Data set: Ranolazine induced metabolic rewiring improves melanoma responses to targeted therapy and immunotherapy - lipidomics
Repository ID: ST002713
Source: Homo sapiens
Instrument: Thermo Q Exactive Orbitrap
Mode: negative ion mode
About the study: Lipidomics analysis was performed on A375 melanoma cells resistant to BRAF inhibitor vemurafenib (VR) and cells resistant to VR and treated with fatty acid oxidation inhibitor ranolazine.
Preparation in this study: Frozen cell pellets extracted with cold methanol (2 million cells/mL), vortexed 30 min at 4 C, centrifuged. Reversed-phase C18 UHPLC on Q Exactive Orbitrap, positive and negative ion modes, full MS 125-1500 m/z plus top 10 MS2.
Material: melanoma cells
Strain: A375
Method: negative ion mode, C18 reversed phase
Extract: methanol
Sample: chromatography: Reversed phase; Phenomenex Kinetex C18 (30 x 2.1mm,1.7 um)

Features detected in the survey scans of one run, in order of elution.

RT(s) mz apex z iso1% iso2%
12 195.0503 3.5e7 - - -
12 306.0766 9.1e6 - - -
12 275.0175 5.5e6 - - -
12 606.0747 2.9e6 - - -
12 229.0115 1.9e6 - - -
12 184.9849 1.7e6 - - -
12 216.9280 1.3e6 - - -
12 296.9994 1.2e6 - - -
12 628.0565 7.8e5 - - -
12 338.9888 6.7e5 - - -
12 198.9172 6.3e5 - - -
13 268.8010 1.9e7 - - -
13 270.7981 1.3e7 - - -
13 266.8040 1.2e7 - - -
13 146.0448 4.5e6 - - -
13 294.8246 4.5e6 - - -
13 352.7832 4.4e6 - - -
13 272.7952 4.2e6 - - -
13 234.8686 4.1e6 - - -
13 292.8277 4.1e6 - - -
13 210.8418 3.9e6 - - -
13 350.7862 3.3e6 - - -
13 150.8855 3.1e6 - - -
13 152.8826 2.9e6 - - -
13 208.8447 2.9e6 - - -
13 410.7418 2.7e6 - - -
13 468.7006 2.6e6 - - -
13 236.8657 2.5e6 - - -
13 354.7803 2.0e6 - - -
13 470.6977 2.0e6 - - -
13 212.8389 1.9e6 - - -
13 412.7389 1.6e6 - - -
13 328.0586 1.6e6 - - -
13 408.7448 1.5e6 - - -
13 296.8216 1.2e6 - - -
13 472.7418 1.0e6 - - -
13 154.8797 9.7e5 - - -
13 414.7834 9.4e5 - - -
13 225.9861 9.0e5 - - -
13 412.7864 8.3e5 - - -
13 530.7008 8.0e5 - - -
13 470.7449 7.7e5 - - -
13 354.8278 7.1e5 - - -
13 253.0097 6.9e5 - - -
13 168.0269 6.0e5 - - -
13 278.8585 4.6e5 - - -
13 238.8628 4.2e5 - - -
13 356.8249 4.1e5 - - -
14 314.8931 5.4e6 - - -
14 316.8899 5.0e6 - - -
14 292.8456 4.8e6 - - -
14 290.8486 3.8e6 - - -
14 294.8424 2.5e6 - - -
14 396.8960 2.3e6 - - -
14 316.8721 2.0e6 - - -
14 232.8895 1.9e6 - - -
14 234.8865 1.9e6 - - -
14 538.8552 1.8e6 - - -
14 318.8869 1.7e6 - - -
14 514.8104 1.6e6 - - -
14 374.8487 1.5e6 - - -
14 456.8520 1.3e6 - - -
14 512.8131 1.2e6 - - -
14 374.8308 1.1e6 - - -
14 454.8548 1.1e6 - - -
14 372.8516 1.1e6 - - -
14 572.7695 1.1e6 - - -
14 490.7660 1.1e6 - - -
14 492.7632 1.0e6 - - -
14 376.8276 1.0e6 - - -
14 516.8078 8.9e5 - - -
14 400.8902 8.0e5 - - -
14 434.7864 7.3e5 - - -
14 432.8070 7.2e5 - - -
14 350.8038 7.2e5 - - -
14 376.8457 7.0e5 - - -
14 236.8835 6.5e5 - - -
14 432.7896 5.5e5 - - -
14 376.8101 4.0e5 - - -
14 494.7239 3.3e5 - - -
14 378.8067 3.1e5 - - -
14 434.7682 3.0e5 - - -
14 436.7656 3.0e5 - - -
16 362.9820 8.7e6 1 9 32
16 282.9579 7.9e6 - - -
16 280.9788 6.8e6 1 8 34
16 338.9373 6.7e6 - - -
16 444.9850 6.2e6 1 11 31
16 364.9609 4.5e6 - - -
16 258.9133 4.4e6 - - -
16 340.9342 4.0e6 - - -
16 420.9406 4.0e6 - - -
16 178.9719 3.6e6 - - -
16 256.9342 3.5e6 - - -
16 502.9439 3.4e6 - - -
16 340.9167 3.1e6 - - -
16 422.9377 2.7e6 - - -
16 446.9642 2.7e6 - - -
16 198.9749 2.6e6 - - -
16 584.9470 2.4e6 1 11 57
16 478.8993 2.4e6 - - -
16 258.9313 2.3e6 - - -
16 422.9199 2.2e6 - - -
16 398.8930 2.1e6 - - -
16 560.9023 1.9e6 - - -
16 480.8964 1.9e6 - - -
16 398.8751 1.7e6 - - -
16 504.9228 1.7e6 - - -
16 562.8997 1.6e6 - - -
16 528.9669 1.5e6 - - -
16 536.8579 1.4e6 - - -
16 318.8691 1.4e6 - - -
16 260.9104 1.4e6 - - -
16 200.9540 1.4e6 - - -
16 181.0710 1.3e6 - - -
16 342.9134 1.0e6 - - -
16 174.9302 1.0e6 - - -
16 456.8341 9.7e5 - - -
16 260.9758 9.7e5 - - -
16 724.9089 8.9e5 - - -
16 726.9067 8.7e5 - - -
16 200.9720 8.7e5 - - -
16 458.8311 8.3e5 - - -
16 750.9504 6.9e5 - - -
16 342.8960 6.3e5 - - -
16 644.8201 6.2e5 - - -
16 424.8990 6.0e5 - - -
16 502.8604 5.9e5 - - -
16 586.8608 5.2e5 - - -
16 260.8926 5.0e5 - - -
16 618.7781 5.0e5 - - -
16 176.9093 4.8e5 - - -
16 400.8543 4.5e5 - - -
16 506.9014 4.5e5 - - -
16 506.9198 4.4e5 - - -
16 318.8512 4.4e5 - - -
16 694.7918 4.0e5 - - -
16 480.8130 3.7e5 - - -
16 482.8572 3.7e5 - - -
16 250.0308 3.7e5 - - -
16 646.9026 3.6e5 - - -
16 135.0302 3.5e5 - - -
16 458.8134 3.3e5 - - -
16 130.0862 3.3e5 - - -
16 636.8333 3.3e5 - - -
16 506.9382 3.2e5 - - -
16 700.7808 3.1e5 - - -
16 578.8742 3.1e5 - - -
16 786.8613 2.9e5 - - -
16 494.8733 2.7e5 - - -
16 330.8669 2.3e5 - - -
16 332.0343 2.3e5 - - -
16 348.9663 2.1e5 - - -
17 141.0158 4.9e7 1 5 1
17 387.0264 2.2e7 1 11 3
17 305.0233 2.1e7 1 9 2
17 469.0294 1.4e7 1 13 3
17 223.0196 1.1e7 1 6 -
17 551.0327 7.7e6 1 15 -
17 526.9881 4.3e6 1 15 30
17 633.0359 4.2e6 1 19 -
17 608.9916 2.8e6 1 20 31
17 715.0391 1.9e6 1 22 -
17 690.9946 1.9e6 1 17 23
17 666.9503 1.6e6 1 17 64
17 269.1033 1.2e6 - - -
17 485.0034 1.0e6 - - -
17 567.0064 9.5e5 - - -
17 772.9975 8.7e5 - - -
17 748.9532 8.4e5 - - -
17 608.9083 8.2e5 - - -
17 542.9622 7.9e5 - - -
17 690.9115 7.8e5 - - -
17 624.9651 7.5e5 - - -
17 584.8637 7.2e5 - - -
17 797.0422 7.2e5 - - -
17 830.9565 7.1e5 - - -
17 298.9318 6.8e5 - - -
17 649.0097 6.5e5 - - -
17 526.9047 6.4e5 - - -
17 600.9210 6.4e5 - - -
17 642.8227 5.8e5 - - -
17 586.9252 5.7e5 - - -
17 518.9175 5.7e5 - - -
17 806.9116 5.7e5 - - -
17 320.9972 5.5e5 - - -
17 808.9091 5.1e5 - - -
17 748.8700 5.0e5 - - -
17 560.8189 5.0e5 - - -
17 682.9240 4.6e5 - - -
17 291.0077 4.6e5 - - -
17 724.8259 4.4e5 - - -
17 855.0010 4.4e5 - - -
17 706.9686 4.3e5 - - -
17 832.9538 4.3e5 - - -
17 436.9143 4.3e5 - - -
17 610.9689 4.2e5 - - -
17 478.8156 4.2e5 - - -
17 520.9150 4.2e5 - - -
17 658.8797 4.2e5 - - -
17 830.8737 3.9e5 - - -
17 380.9359 3.8e5 - - -
17 576.8764 3.7e5 - - -
17 731.0125 3.7e5 - - -
17 354.9114 3.6e5 - - -
17 660.8785 3.4e5 - - -
17 684.9232 3.3e5 - - -
17 742.8811 3.3e5 - - -
17 879.0458 3.3e5 - - -
17 750.8696 3.3e5 - - -
17 806.8296 3.2e5 - - -
17 134.0460 3.1e5 - - -
17 774.9954 3.0e5 - - -
17 740.8822 3.0e5 - - -
17 504.8576 2.9e5 - - -
17 766.9256 2.8e5 - - -
17 912.9592 2.8e5 - - -
17 764.9266 2.6e5 - - -
17 356.9084 2.6e5 - - -
17 564.8138 2.4e5 - - -
17 380.9527 2.3e5 - - -
17 866.7865 2.2e5 - - -
17 936.9206 2.0e5 - - -
17 512.9723 1.8e5 - - -
17 813.0163 1.7e5 - - -
18 403.0003 1.0e6 - - -
18 345.0157 8.0e5 - - -
18 460.9591 7.6e5 - - -
18 666.8672 7.6e5 - - -
18 427.0188 7.4e5 - - -
18 632.9527 7.1e5 - - -
18 378.9558 6.6e5 - - -
18 714.9562 6.3e5 - - -
18 373.0106 5.9e5 - - -
18 320.9713 5.7e5 - - -
18 668.8654 5.5e5 - - -
18 509.0219 5.1e5 - - -
18 402.9744 4.9e5 - - -
18 544.9600 4.4e5 - - -
18 444.9014 4.3e5 - - -
18 484.9775 4.0e5 - - -
18 296.9268 3.9e5 - - -
18 692.9102 3.6e5 - - -
18 263.0126 3.6e5 - - -
18 610.9051 3.4e5 - - -
18 624.8819 3.4e5 - - -
18 537.0169 3.3e5 - - -
18 788.9712 3.1e5 - - -
18 706.8855 3.1e5 - - -
18 796.9597 3.0e5 - - -
18 626.9647 3.0e5 - - -
18 462.9565 2.9e5 - - -
18 438.9117 2.8e5 - - -
18 854.9177 2.7e5 - - -
18 528.9022 2.7e5 - - -
18 682.8406 2.7e5 - - -
18 846.9301 2.5e5 - - -
18 362.8986 2.4e5 - - -
18 181.0086 2.4e5 - - -
18 298.9237 2.4e5 - - -
18 591.0251 2.3e5 - - -
18 832.8727 2.3e5 - - -
18 878.9621 2.2e5 - - -
18 378.9300 2.0e5 - - -
18 566.9231 2.0e5 - - -
18 602.8353 1.9e5 - - -
18 730.9297 1.8e5 - - -
19 165.0272 5.9e5 - - -
19 455.0141 5.0e5 - - -
19 411.0376 4.6e5 - - -
19 156.9899 3.3e5 - - -
19 386.9431 3.2e5 - - -
19 493.0407 3.1e5 - - -
19 247.0310 3.0e5 - - -
19 329.0345 2.9e5 - - -
19 127.0001 2.5e5 - - -
19 410.9876 2.4e5 - - -
19 619.0201 2.4e5 - - -
19 656.9971 2.2e5 - - -
19 460.9341 2.1e5 - - -
19 492.9907 2.0e5 - - -
19 322.9681 1.8e5 - - -
22 189.0386 2.6e5 - - -
22 241.0729 2.9e5 - - -
26 178.9719 6.2e5 - - -
30 134.8935 5.7e5 - - -
30 136.8906 1.9e5 - - -
47 417.1555 3.5e7 1 25 4
47 158.9745 3.7e5 - - -
47 457.0598 3.2e5 1 31 -
47 393.1112 3.1e5 1 25 31
48 403.1400 7.3e5 1 24 5
49 217.0027 9.5e5 - - -
51 134.8935 3.8e5 - - -
68 234.9756 2.1e5 - - -
76 223.0281 3.9e5 1 4 -
76 239.0597 1.6e5 - - -
83 201.0250 2.9e5 - - -
97 525.6657 3.8e5 2 47 -
98 158.9746 2.8e5 - - -
101 265.1481 5.2e5 1 15 5
102 488.0655 9.5e6 1 26 36
102 551.0613 1.1e6 1 25 35
102 648.0487 7.1e5 1 43 41
102 297.1531 5.3e5 1 16 -
102 158.9745 4.7e5 - - -
107 309.1744 2.4e5 1 16 -
108 514.6732 2.3e5 2 45 -
110 353.2006 1.9e5 1 16 -
110 311.1689 1.7e6 1 19 5
115 388.1557 8.8e5 1 26 4
116 269.2124 1.6e6 1 17 -
116 293.1796 3.3e5 1 17 5
118 158.9745 4.1e5 - - -
118 325.1845 1.9e6 1 19 5
121 343.1704 5.3e5 1 25 3
122 191.1282 1.7e5 - - -
122 295.2280 4.3e5 1 19 2
123 199.1698 8.4e5 - - -
124 283.2282 3.9e5 1 19 -
125 339.2001 1.2e6 1 21 5
126 500.2788 3.2e5 1 26 -
128 431.3016 6.4e5 1 25 -
128 433.3178 2.2e5 1 26 5
130 158.9745 5.0e5 - - -
130 225.1858 3.2e5 1 15 -
131 205.1593 3.3e5 1 19 -
132 297.2437 2.3e6 1 20 2
132 599.3209 6.0e5 1 31 7
132 213.1856 5.6e5 1 15 -
132 524.2994 3.4e5 1 26 -
133 554.3467 5.0e5 1 29 6
134 473.2832 2.1e5 1 30 -
136 580.3626 2.8e5 1 32 7
136 331.2130 2.3e5 1 19 -
137 317.1972 3.6e5 1 18 -
138 361.2599 4.4e6 1 22 3
138 158.9745 8.7e5 - - -
138 303.1816 4.0e5 1 17 -
138 478.2942 3.5e5 1 23 -
139 289.1659 4.5e5 1 15 -
139 239.2015 3.7e5 1 16 -
139 275.1503 3.5e5 1 16 -
140 301.2175 8.0e5 1 20 -
140 227.2014 5.4e6 1 15 1
140 261.1345 3.3e5 1 13 -
141 436.2836 3.3e5 - - -
145 327.2332 1.5e6 1 25 3
145 158.9745 7.5e5 - - -
145 375.2754 3.6e5 1 21 -
146 582.3782 2.8e5 1 33 8
146 253.2173 4.5e6 1 18 1
148 480.3098 7.8e5 1 25 5
149 303.2331 6.9e6 1 22 3
149 241.2171 3.9e6 1 16 -
150 279.2330 2.7e6 1 19 2
150 465.3044 1.1e6 1 29 4
150 146.9649 7.7e5 - - -
150 341.2698 3.1e5 1 20 -
150 566.3828 1.8e5 1 28 -
151 557.4788 2.0e5 1 45 -
151 429.1073 1.8e5 1 26 -
152 329.2487 3.4e6 1 21 3
152 659.5475 7.1e5 1 39 -
152 381.3373 3.2e5 1 25 -
152 571.4946 3.2e5 1 37 -
152 265.1481 2.7e5 - - -
153 389.2909 1.6e8 1 23 4
153 365.2463 4.4e6 1 21 30
153 375.2753 2.8e6 1 25 4
153 667.5332 1.5e6 1 43 12
153 267.2330 1.3e6 1 22 -
153 666.5364 4.0e5 - - -
153 583.4942 2.1e5 1 55 -
153 245.1028 2.0e5 - - -
153 223.0279 9.0e5 - - -
153 362.2676 6.5e5 1 19 -
153 141.0157 5.5e5 - - -
153 239.0594 3.9e5 - - -
154 464.3148 3.4e5 1 26 -
154 429.1950 6.4e5 1 28 11
154 455.1914 5.9e5 1 31 8
155 146.9648 7.2e5 - - -
155 337.2726 2.2e5 1 20 -
156 255.2328 7.1e7 1 18 1
156 585.5101 6.2e6 1 37 9
156 337.2362 1.5e6 1 17 -
156 903.4636 3.7e5 2 108 -
156 533.4554 2.4e5 1 28 -
156 323.2205 2.1e5 1 24 -
156 270.1655 1.8e5 - - -
156 146.9648 7.3e5 - - -
156 340.2104 2.5e5 1 19 -
157 415.3066 1.2e6 1 27 -
157 305.2485 5.1e5 1 21 -
157 355.2853 2.8e5 1 20 -
159 281.2486 1.4e7 1 21 2
159 611.5257 8.3e5 1 43 -
159 363.2521 3.3e5 1 25 -
160 331.2644 1.6e6 1 24 -
